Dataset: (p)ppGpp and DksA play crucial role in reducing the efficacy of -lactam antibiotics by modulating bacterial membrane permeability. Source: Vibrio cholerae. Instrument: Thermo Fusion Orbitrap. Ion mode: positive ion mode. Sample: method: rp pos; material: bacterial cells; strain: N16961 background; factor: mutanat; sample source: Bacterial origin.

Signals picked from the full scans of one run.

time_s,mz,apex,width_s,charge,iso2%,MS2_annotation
362,185.0808,4.8e4,14,-,-,
364,207.0628,3.6e4,18,-,-,
366,346.1973,1.8e5,7,1,-,
366,88.0758,4.0e4,514,-,-,
366,305.1571,3.7e4,7,-,-,
385,417.5494,2.6e5,9,2,-,
385,428.5404,3.9e4,9,2,-,
385,834.0914,3.5e4,9,-,-,
394,344.2280,3.9e4,7,-,-,
394,162.9914,3.5e4,18,-,-,
396,457.1120,1.9e5,7,-,-,flavin mononucleotide; C17H21N4O9P [M+H]+
396,349.1834,3.7e4,7,-,-,
405,245.1860,9.5e4,7,-,-,C12H25N2O3+
407,414.8970,9.4e4,11,3,-,
409,377.2242,4.2e4,9,3,-,
409,162.9914,3.8e4,37,-,-,
410,171.0992,3.8e4,9,-,-,
419,388.2542,3.6e4,5,-,-,
421,238.0993,6.5e4,7,-,-,Ketamine; C13H16ClNO [M+H]+
428,377.1457,1.4e5,7,-,-,C17H21N4O6+
428,399.1276,4.6e4,7,-,-,
433,360.2130,1.0e5,7,1,-,C16H30N3O6+
440,379.2232,5.8e4,7,2,-,
446,87.0806,1.0e5,140,-,-,C5H11O+
449,239.0890,4.5e4,7,-,-,
449,476.3067,3.7e4,5,-,-,
449,481.2622,3.6e4,7,-,-,
453,460.7549,6.1e4,7,2,-,
455,241.0685,9.8e5,7,1,-,
455,236.1129,3.4e5,7,-,-,
455,159.0653,3.2e5,7,-,-,C7H11O4+
460,231.1703,7.4e4,7,-,-,C11H23N2O3+
460,182.1903,4.5e4,9,-,-,
465,301.1687,4.7e4,305,-,-,
467,564.3591,4.1e4,5,-,-,
467,568.8193,3.8e4,7,-,-,
469,127.0347,3.5e4,188,-,-,
471,111.0806,1.1e5,21,1,-,C7H11O+
472,199.0941,1.1e5,11,1,-,
472,344.2545,4.2e4,9,-,-,
474,175.0358,5.3e4,20,-,-,C6H11N2S2+
474,197.0178,5.0e4,16,-,-,
476,162.9914,3.5e4,108,-,-,
487,487.2189,6.1e5,7,1,-,C24H31N4O7+
488,321.1309,1.0e5,9,-,-,
488,218.2115,6.1e4,7,-,-,C12H28NO2+
488,693.3675,5.6e4,5,3,-,
488,167.1043,5.2e4,7,-,-,
492,142.1227,8.0e4,14,1,-,
492,241.2037,7.9e4,7,-,-,
494,304.2483,1.0e5,18,1,-,C16H34NO4+
495,185.1149,1.0e6,9,1,-,
495,163.1330,4.4e5,9,1,-,
495,593.3659,6.3e4,7,-,-,
497,221.1536,6.6e4,18,-,-,C14H21O2+
497,107.0704,6.6e4,9,-,-,
497,89.0599,3.9e4,11,-,-,
499,223.1305,1.3e5,11,1,-,
499,125.0962,3.6e4,477,-,-,
501,211.0941,1.4e5,9,-,-,
501,103.0755,9.0e4,140,1,-,
501,217.1435,3.8e4,7,-,-,
502,353.1455,6.0e4,7,-,-,
502,171.1492,4.9e4,12,-,-,C9H19N2O+
504,221.1536,6.1e4,37,-,-,C14H21O2+
504,227.1253,3.7e4,12,-,-,
506,217.0472,1.2e5,7,-,-,
506,306.2639,7.1e4,14,1,-,
506,163.0390,6.1e4,7,-,-,
506,317.1411,3.7e4,92,-,-,
508,116.9860,2.9e5,239,-,-,
508,197.0784,7.0e4,9,-,-,
510,150.9689,1.0e5,94,1,-,
510,163.0754,4.1e4,9,-,-,
511,132.9584,2.5e5,145,1,-,
513,134.9966,1.3e5,294,-,-,
515,83.0857,5.8e4,44,-,-,
517,164.9845,1.2e5,90,-,-,
517,118.9791,7.9e4,90,-,-,
522,213.1098,6.2e6,7,1,1,
522,191.1279,2.2e6,7,1,-,C9H19O4+
522,73.0286,4.6e5,7,-,-,
522,208.1544,3.6e5,7,1,-,C9H22NO4+
522,135.0653,1.2e5,5,-,-,
522,275.0802,1.1e5,7,-,-,
522,291.0526,7.7e4,5,-,-,
522,229.0837,7.1e4,7,-,-,
522,259.1027,3.9e4,5,-,-,
522,145.1224,3.5e4,7,-,-,
524,211.1330,1.2e6,7,1,-,C12H19O3+
524,233.1150,8.4e5,7,1,-,C12H18NaO3+
524,423.2354,1.7e5,5,-,-,
526,271.0941,1.3e5,7,-,-,
526,249.1122,6.3e4,9,-,-,
526,225.1097,4.5e4,11,-,-,
526,266.1387,4.1e4,5,-,-,
527,257.1359,8.5e4,9,-,-,
527,235.1540,3.5e4,9,-,-,
529,261.1097,3.7e4,11,-,-,
531,114.0915,4.2e5,474,-,-,C6H12NO+
533,237.1097,6.5e4,7,-,-,
533,219.0991,3.8e4,7,-,-,
534,117.0911,1.3e5,30,1,-,
534,304.2483,7.1e4,9,-,-,
534,246.2428,5.1e4,11,-,-,
534,211.1693,4.1e4,12,-,-,
534,177.0892,3.5e4,7,-,-,
536,227.1253,1.0e5,7,-,-,
538,233.1512,8.9e4,11,1,-,
538,193.1587,8.8e4,11,-,-,
538,136.0734,5.6e4,245,-,-,
538,262.2377,5.3e4,5,-,-,
538,441.1521,4.2e4,9,1,-,
538,401.1597,3.7e4,7,-,-,
540,298.2433,6.3e4,167,-,-,
540,431.1889,4.2e4,7,-,-,
541,162.0761,3.0e5,218,-,-,C6H12NO4+
541,239.1617,1.1e5,227,1,-,
541,167.1067,3.6e4,23,-,-,
543,239.1983,7.1e5,302,1,1,
543,283.2244,2.0e5,213,-,-,C15H32NaO3+
543,309.2037,9.3e4,195,-,-,C16H30NaO4+
543,134.0813,4.5e4,160,-,-,
543,275.0890,3.9e4,7,-,-,
545,221.1536,6.1e4,37,-,-,C14H21O2+
547,351.2490,8.1e4,9,1,-,
547,441.2977,3.5e4,183,1,-,
549,245.0786,8.8e5,5,1,-,
549,223.0965,2.6e5,5,-,-,
549,177.0547,2.4e5,7,-,-,
549,193.1587,1.4e5,7,1,-,C13H21O+
549,233.1512,1.0e5,7,-,-,C13H22NaO2+
549,149.0234,7.9e4,9,-,-,
549,443.2331,6.0e4,5,-,-,
549,163.0390,3.5e4,9,-,-,
550,97.1013,5.4e4,16,-,-,
552,297.2400,3.7e5,199,-,-,C16H34NaO3+
552,268.1544,3.3e5,5,-,-,
552,273.1098,3.0e5,7,1,-,
552,274.2013,1.5e5,5,-,-,C14H28NO4+
552,213.1461,1.0e5,7,-,-,
552,191.1067,5.5e4,14,-,-,
552,213.0887,3.8e4,12,-,-,
554,282.2041,6.4e5,7,1,-,
554,301.1047,8.8e4,7,-,-,
554,219.1355,3.8e4,14,-,-,
556,228.1959,9.1e5,7,1,-,C13H26NO2+
556,277.1411,5.4e5,7,-,-,C14H22NaO4+
556,255.1594,5.1e5,5,1,-,C14H23O4+
556,272.1857,2.1e5,5,-,-,C14H26NO4+
556,250.1778,1.9e5,7,-,-,
556,372.2435,5.9e4,7,-,-,
557,158.1541,5.6e5,7,-,-,C9H20NO+
557,193.1199,1.3e5,7,-,-,C12H17O2+
557,279.0934,1.1e5,7,-,-,
557,171.1380,1.0e5,7,-,-,
557,247.1304,1.0e5,9,-,-,
557,179.1431,3.8e4,11,-,-,
557,253.0836,3.5e4,7,-,-,
559,409.1624,1.4e6,7,-,-,
559,404.2070,1.1e6,7,-,-,C22H30NO6+
559,387.1804,6.7e5,7,-,-,C22H27O6+
559,195.1380,6.2e4,9,-,-,
559,135.0805,4.4e4,7,-,-,
559,223.1330,4.2e4,7,-,-,
561,101.0033,6.9e4,43,-,-,
563,235.1694,7.2e4,9,-,-,C15H23O2+
563,179.1067,6.2e4,7,-,-,
563,289.1410,4.7e4,5,-,-,
563,223.1693,4.1e4,18,-,-,
566,376.2597,5.6e7,7,1,2,C21H34N3O3+
566,398.2416,1.7e7,9,1,3,
566,393.2862,1.3e7,9,1,-,
566,773.4938,9.7e6,5,1,11,
566,768.5381,4.1e6,5,1,12,
566,752.5148,1.7e6,5,-,-,
566,290.2690,1.1e6,7,-,-,C16H36NO3+
566,421.3173,6.4e5,9,1,-,
566,395.2331,5.2e5,5,2,-,
566,449.3486,4.9e5,9,1,-,
566,476.1842,4.9e5,5,1,-,
566,460.2119,2.9e5,7,1,-,
566,444.2343,2.8e5,5,1,15,
566,455.3017,1.6e5,7,1,-,
566,456.2000,1.1e5,5,-,-,
566,483.2191,1.1e5,7,-,-,
566,230.2479,9.7e4,7,-,-,
566,432.1791,9.6e4,5,-,-,
566,796.5694,8.3e4,7,1,-,
566,466.1553,5.9e4,7,1,-,
566,465.3073,5.8e4,7,-,-,
566,824.6011,4.1e4,7,-,-,
566,477.2016,3.8e4,7,-,-,
568,537.3283,4.1e5,9,1,4,
568,463.3279,8.4e4,9,1,-,
568,672.4923,7.7e4,9,1,-,
568,509.3337,6.6e4,7,-,-,
568,658.4764,5.0e4,7,1,-,
568,225.1961,4.5e4,7,-,-,
570,219.1591,1.7e5,5,-,-,C11H23O4+
